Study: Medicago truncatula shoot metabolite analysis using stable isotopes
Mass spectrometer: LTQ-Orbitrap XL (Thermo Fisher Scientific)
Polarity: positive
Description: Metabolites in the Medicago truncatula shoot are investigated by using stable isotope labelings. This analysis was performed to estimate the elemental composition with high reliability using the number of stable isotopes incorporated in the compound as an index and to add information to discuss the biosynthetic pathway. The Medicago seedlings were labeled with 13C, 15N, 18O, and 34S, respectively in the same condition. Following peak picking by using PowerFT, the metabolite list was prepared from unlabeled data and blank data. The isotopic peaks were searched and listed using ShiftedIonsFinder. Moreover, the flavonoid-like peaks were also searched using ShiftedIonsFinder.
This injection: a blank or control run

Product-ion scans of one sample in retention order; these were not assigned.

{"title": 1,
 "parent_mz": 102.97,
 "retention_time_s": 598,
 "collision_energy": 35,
 "ms2": [[59.95, 75], [81.82, 38], [84.98, 100], [86.03, 3], [90.73, 30]]}

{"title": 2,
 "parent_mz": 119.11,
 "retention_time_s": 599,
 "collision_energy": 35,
 "ms2": [[56.99, 2], [59.98, 51], [60.99, 3], [63.13, 2], [68.99, 30], [70.96, 1], [72.97, 2], [74.90, 100], [78.81, 1], [87.13, 1], [87.85, 2], [91.08, 58], [98.49, 20], [100.89, 71], [102.11, 3], [107.46, 29], [109.67, 1], [116.46, 6]]}

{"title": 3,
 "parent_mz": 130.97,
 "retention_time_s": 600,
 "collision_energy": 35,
 "ms2": [[74.05, 1], [81.57, 1], [84.89, 100], [86.94, 2], [90.30, 1], [103.04, 1], [109.94, 2], [113.05, 5], [118.76, 2]]}

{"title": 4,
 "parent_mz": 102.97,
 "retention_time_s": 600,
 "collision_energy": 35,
 "ms2": [[59.92, 66], [60.97, 1], [81.81, 25], [84.92, 100], [90.86, 23]]}

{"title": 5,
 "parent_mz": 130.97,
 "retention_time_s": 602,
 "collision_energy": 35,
 "ms2": [[81.47, 1], [84.87, 100], [87.00, 2], [110.04, 2], [112.95, 5], [118.93, 3]]}

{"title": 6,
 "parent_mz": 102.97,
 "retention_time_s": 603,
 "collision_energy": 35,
 "ms2": [[59.88, 69], [81.45, 7], [82.08, 21], [84.87, 100], [90.73, 22], [99.72, 3]]}

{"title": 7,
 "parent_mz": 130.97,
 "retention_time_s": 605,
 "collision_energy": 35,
 "ms2": [[81.59, 1], [84.91, 100], [87.07, 2], [90.32, 1], [110.00, 2], [113.03, 5], [118.82, 1]]}

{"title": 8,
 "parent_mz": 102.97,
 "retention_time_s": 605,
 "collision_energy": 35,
 "ms2": [[59.95, 68], [75.06, 2], [81.92, 21], [84.89, 100], [86.02, 2], [90.80, 15]]}

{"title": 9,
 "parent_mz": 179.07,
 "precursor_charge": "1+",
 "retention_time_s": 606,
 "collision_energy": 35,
 "ms2": [[79.08, 8], [81.01, 13], [88.07, 2], [88.99, 2], [105.10, 3], [107.01, 32], [109.11, 2], [113.03, 13], [117.12, 3], [118.97, 3], [121.16, 1], [123.11, 1], [133.06, 39], [135.09, 2], [137.04, 9], [138.04, 3], [147.16, 8], [151.05, 50], [161.09, 100], [179.15, 3]]}

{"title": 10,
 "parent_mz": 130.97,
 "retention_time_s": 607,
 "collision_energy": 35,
 "ms2": [[74.16, 1], [81.48, 1], [84.85, 100], [87.04, 2], [102.98, 1], [110.04, 2], [112.97, 4], [118.84, 1]]}

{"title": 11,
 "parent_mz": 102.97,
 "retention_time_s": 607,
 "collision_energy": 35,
 "ms2": [[59.89, 65], [81.95, 21], [84.92, 100], [86.00, 2], [90.35, 6], [90.99, 10], [99.55, 2]]}

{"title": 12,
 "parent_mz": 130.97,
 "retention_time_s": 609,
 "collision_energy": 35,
 "ms2": [[84.87, 100], [86.95, 2], [112.95, 5], [119.00, 1]]}

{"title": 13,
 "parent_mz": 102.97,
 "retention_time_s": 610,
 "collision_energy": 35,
 "ms2": [[59.95, 70], [81.92, 19], [84.91, 100], [86.03, 1], [90.33, 4], [90.93, 14]]}

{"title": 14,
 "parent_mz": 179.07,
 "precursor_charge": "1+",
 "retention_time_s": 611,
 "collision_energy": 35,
 "ms2": [[79.02, 11], [81.08, 15], [87.96, 1], [88.99, 2], [94.99, 1], [99.05, 1], [105.06, 3], [107.11, 32], [109.16, 2], [113.11, 13], [116.98, 2], [119.13, 3], [121.00, 2], [123.12, 2], [133.07, 43], [135.12, 3], [137.12, 13], [138.07, 2], [147.05, 6], [151.13, 50], [156.08, 1], [158.19, 1], [161.09, 100], [179.16, 2]]}

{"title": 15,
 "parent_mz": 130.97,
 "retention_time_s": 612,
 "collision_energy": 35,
 "ms2": [[74.13, 1], [81.51, 1], [84.89, 100], [87.00, 2], [90.39, 1], [109.97, 2], [113.07, 5], [118.75, 1]]}

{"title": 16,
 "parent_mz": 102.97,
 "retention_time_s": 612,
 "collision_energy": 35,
 "ms2": [[59.97, 55], [81.90, 21], [84.85, 100], [90.76, 11]]}

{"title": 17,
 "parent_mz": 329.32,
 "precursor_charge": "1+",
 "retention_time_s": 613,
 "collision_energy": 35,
 "ms2": [[165.00, 4], [176.99, 8], [187.19, 5], [197.26, 6], [201.12, 3], [205.29, 8], [217.25, 4], [244.04, 11], [245.14, 9], [251.15, 21], [253.04, 41], [259.25, 4], [267.38, 5], [269.28, 12], [273.29, 10], [279.40, 6], [283.10, 29], [284.30, 7], [285.18, 8], [286.17, 15], [287.21, 6], [288.02, 9], [300.78, 8], [301.53, 5], [305.09, 4], [311.15, 100], [312.19, 11], [328.99, 64]]}

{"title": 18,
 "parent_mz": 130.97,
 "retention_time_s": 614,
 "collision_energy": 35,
 "ms2": [[84.87, 100], [86.99, 2], [109.97, 1], [113.08, 4], [118.79, 1]]}

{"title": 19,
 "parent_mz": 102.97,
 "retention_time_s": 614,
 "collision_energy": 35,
 "ms2": [[59.92, 54], [75.03, 1], [81.83, 14], [84.89, 100], [90.29, 4], [90.96, 7]]}

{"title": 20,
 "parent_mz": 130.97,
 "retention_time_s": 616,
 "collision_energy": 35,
 "ms2": [[74.13, 1], [84.88, 100], [87.02, 1], [110.06, 2], [112.95, 4], [118.89, 1]]}

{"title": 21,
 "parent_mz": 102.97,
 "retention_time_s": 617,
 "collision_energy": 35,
 "ms2": [[56.82, 1], [59.95, 56], [81.83, 13], [84.88, 100], [85.98, 2], [90.70, 12]]}

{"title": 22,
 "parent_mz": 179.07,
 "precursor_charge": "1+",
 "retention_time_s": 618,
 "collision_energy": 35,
 "ms2": [[78.96, 9], [81.05, 12], [88.00, 1], [88.99, 2], [95.13, 1], [105.13, 3], [107.04, 30], [109.04, 2], [112.99, 12], [116.98, 1], [119.06, 1], [121.14, 1], [123.10, 2], [133.02, 39], [135.03, 3], [137.18, 11], [138.07, 2], [147.10, 9], [151.06, 45], [155.99, 1], [161.05, 100], [164.21, 1], [179.14, 4]]}

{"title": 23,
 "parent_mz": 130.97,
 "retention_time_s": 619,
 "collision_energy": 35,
 "ms2": [[84.90, 100], [86.99, 2], [102.99, 1], [109.94, 1], [113.10, 4], [118.86, 1]]}

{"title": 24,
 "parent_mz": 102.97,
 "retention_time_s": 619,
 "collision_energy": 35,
 "ms2": [[59.91, 50], [81.88, 15], [84.90, 100], [90.35, 2], [90.97, 6]]}

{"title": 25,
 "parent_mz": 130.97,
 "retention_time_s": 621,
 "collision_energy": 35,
 "ms2": [[85.01, 100], [87.05, 1], [113.07, 3]]}

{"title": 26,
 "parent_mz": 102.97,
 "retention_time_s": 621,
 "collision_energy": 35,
 "ms2": [[60.02, 49], [81.94, 9], [85.01, 100], [90.33, 3], [90.97, 6]]}

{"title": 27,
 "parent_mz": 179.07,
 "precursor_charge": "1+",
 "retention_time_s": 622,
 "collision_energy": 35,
 "ms2": [[79.08, 9], [81.12, 14], [87.99, 2], [89.00, 2], [95.06, 1], [105.12, 2], [107.12, 31], [109.16, 2], [112.99, 10], [117.11, 3], [119.13, 2], [121.16, 1], [123.03, 2], [133.05, 41], [135.03, 2], [137.13, 10], [138.16, 1], [147.14, 7], [151.08, 46], [161.08, 100], [164.17, 1], [179.03, 3]]}

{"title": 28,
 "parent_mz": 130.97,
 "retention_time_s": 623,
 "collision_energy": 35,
 "ms2": [[81.53, 1], [84.88, 100], [87.06, 1], [109.97, 2], [113.02, 4]]}

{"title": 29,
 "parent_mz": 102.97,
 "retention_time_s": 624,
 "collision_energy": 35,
 "ms2": [[59.94, 50], [81.89, 10], [84.88, 100], [90.86, 10]]}

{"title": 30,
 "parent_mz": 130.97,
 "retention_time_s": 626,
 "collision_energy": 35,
 "ms2": [[85.04, 100], [113.00, 2]]}

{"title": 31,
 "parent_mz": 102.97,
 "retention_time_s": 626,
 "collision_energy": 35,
 "ms2": [[60.00, 45], [81.80, 12], [84.97, 100], [90.77, 9]]}

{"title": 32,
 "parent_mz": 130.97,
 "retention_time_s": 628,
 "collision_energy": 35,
 "ms2": [[84.91, 100], [86.94, 2], [90.38, 1], [109.88, 1], [113.06, 4], [118.77, 1]]}

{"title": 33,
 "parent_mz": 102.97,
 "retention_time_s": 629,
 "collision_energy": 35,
 "ms2": [[59.99, 50], [81.91, 9], [84.89, 100], [90.35, 2], [90.96, 4]]}

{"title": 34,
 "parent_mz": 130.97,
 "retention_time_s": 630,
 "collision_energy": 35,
 "ms2": [[84.90, 100], [87.01, 1], [110.03, 1], [112.97, 4]]}

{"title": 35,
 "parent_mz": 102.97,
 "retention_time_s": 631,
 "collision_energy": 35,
 "ms2": [[59.97, 50], [81.38, 2], [82.05, 6], [84.87, 100], [90.84, 5]]}

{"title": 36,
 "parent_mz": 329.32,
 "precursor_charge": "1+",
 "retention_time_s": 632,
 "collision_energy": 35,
 "ms2": [[108.03, 3], [121.31, 3], [163.21, 4], [175.16, 8], [177.08, 4], [216.65, 5], [217.42, 3], [227.53, 3], [239.22, 4], [243.95, 6], [245.26, 3], [247.05, 3], [251.07, 14], [252.88, 15], [255.33, 8], [269.26, 9], [269.94, 5], [271.21, 7], [283.17, 25], [284.14, 11], [286.09, 5], [287.20, 10], [300.65, 4], [301.31, 8], [311.20, 100], [312.23, 19], [315.57, 4], [329.05, 55]]}

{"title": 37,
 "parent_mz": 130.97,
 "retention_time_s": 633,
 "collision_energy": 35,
 "ms2": [[84.86, 100], [86.98, 1], [113.05, 4]]}

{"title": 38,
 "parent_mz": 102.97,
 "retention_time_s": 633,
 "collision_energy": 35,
 "ms2": [[60.01, 41], [81.87, 7], [84.97, 100], [90.36, 2], [91.10, 4]]}

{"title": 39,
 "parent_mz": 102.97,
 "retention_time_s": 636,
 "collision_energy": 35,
 "ms2": [[59.92, 37], [81.92, 6], [84.91, 100], [90.81, 6]]}

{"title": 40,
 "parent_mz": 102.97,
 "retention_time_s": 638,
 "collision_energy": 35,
 "ms2": [[59.28, 3], [59.92, 41], [81.88, 7], [84.90, 100], [90.92, 6]]}

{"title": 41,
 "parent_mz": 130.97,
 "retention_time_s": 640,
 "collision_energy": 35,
 "ms2": [[75.06, 1], [84.87, 100], [87.08, 2], [110.01, 2], [112.93, 6], [118.83, 1]]}

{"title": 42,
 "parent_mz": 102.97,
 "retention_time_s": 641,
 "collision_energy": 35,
 "ms2": [[59.99, 69], [60.98, 1], [81.82, 35], [84.96, 100], [86.01, 2], [90.33, 9], [90.98, 20], [99.78, 1]]}

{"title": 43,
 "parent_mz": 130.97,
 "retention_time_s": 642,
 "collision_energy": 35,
 "ms2": [[74.97, 1], [81.52, 2], [84.85, 100], [87.01, 2], [90.51, 1], [109.98, 2], [113.06, 6], [118.81, 2]]}

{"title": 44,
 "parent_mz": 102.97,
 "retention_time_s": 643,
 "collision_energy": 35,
 "ms2": [[59.03, 3], [60.01, 79], [81.78, 45], [84.98, 100], [86.06, 1], [90.68, 42], [99.73, 2]]}

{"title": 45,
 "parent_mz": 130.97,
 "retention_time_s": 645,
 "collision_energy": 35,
 "ms2": [[74.14, 1], [81.59, 3], [84.90, 100], [87.05, 4], [90.45, 2], [102.83, 1], [109.96, 3], [113.02, 8], [119.00, 3]]}

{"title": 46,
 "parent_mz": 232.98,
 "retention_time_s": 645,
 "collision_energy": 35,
 "ms2": [[153.07, 19], [171.20, 3], [173.70, 1], [174.30, 4], [175.27, 2], [177.04, 4], [186.99, 4], [189.03, 2], [191.93, 100], [194.91, 7], [205.22, 2], [209.92, 32], [215.01, 7], [216.19, 1], [217.98, 16]]}

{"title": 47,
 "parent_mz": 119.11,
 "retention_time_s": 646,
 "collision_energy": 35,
 "ms2": [[51.12, 1], [57.02, 4], [60.02, 71], [60.97, 1], [69.02, 52], [72.86, 4], [74.95, 100], [76.16, 1], [77.02, 2], [77.84, 1], [78.98, 2], [87.03, 3], [89.95, 2], [91.04, 82], [98.44, 30], [99.23, 1], [100.87, 70], [101.99, 4], [105.48, 1], [107.42, 48], [110.05, 5], [116.30, 15], [118.87, 5]]}

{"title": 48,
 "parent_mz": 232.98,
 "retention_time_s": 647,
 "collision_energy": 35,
 "ms2": [[153.11, 5], [174.21, 2], [176.98, 4], [187.13, 2], [189.12, 1], [191.89, 100], [195.00, 6], [209.92, 33], [215.00, 3], [218.03, 15]]}

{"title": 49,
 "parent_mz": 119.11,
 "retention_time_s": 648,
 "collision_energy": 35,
 "ms2": [[56.95, 4], [60.08, 78], [60.99, 4], [69.00, 58], [72.96, 3], [73.79, 1], [74.87, 100], [76.01, 2], [76.93, 2], [78.95, 2], [83.13, 1], [88.16, 1], [89.45, 3], [90.97, 80], [98.45, 60], [99.08, 2], [100.86, 86], [102.03, 5], [105.64, 2], [107.52, 44], [108.20, 2], [108.85, 1], [109.52, 3], [110.21, 1], [112.97, 2], [116.52, 3], [118.91, 1]]}

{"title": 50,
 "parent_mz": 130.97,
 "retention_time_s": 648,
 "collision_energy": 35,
 "ms2": [[74.01, 2], [81.54, 3], [84.89, 100], [86.99, 3], [90.35, 2], [109.97, 4], [112.98, 7], [118.76, 4]]}

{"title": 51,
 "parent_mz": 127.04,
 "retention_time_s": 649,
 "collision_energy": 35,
 "ms2": [[84.90, 100], [85.93, 2], [98.99, 5], [105.78, 2], [108.99, 16], [114.28, 1]]}
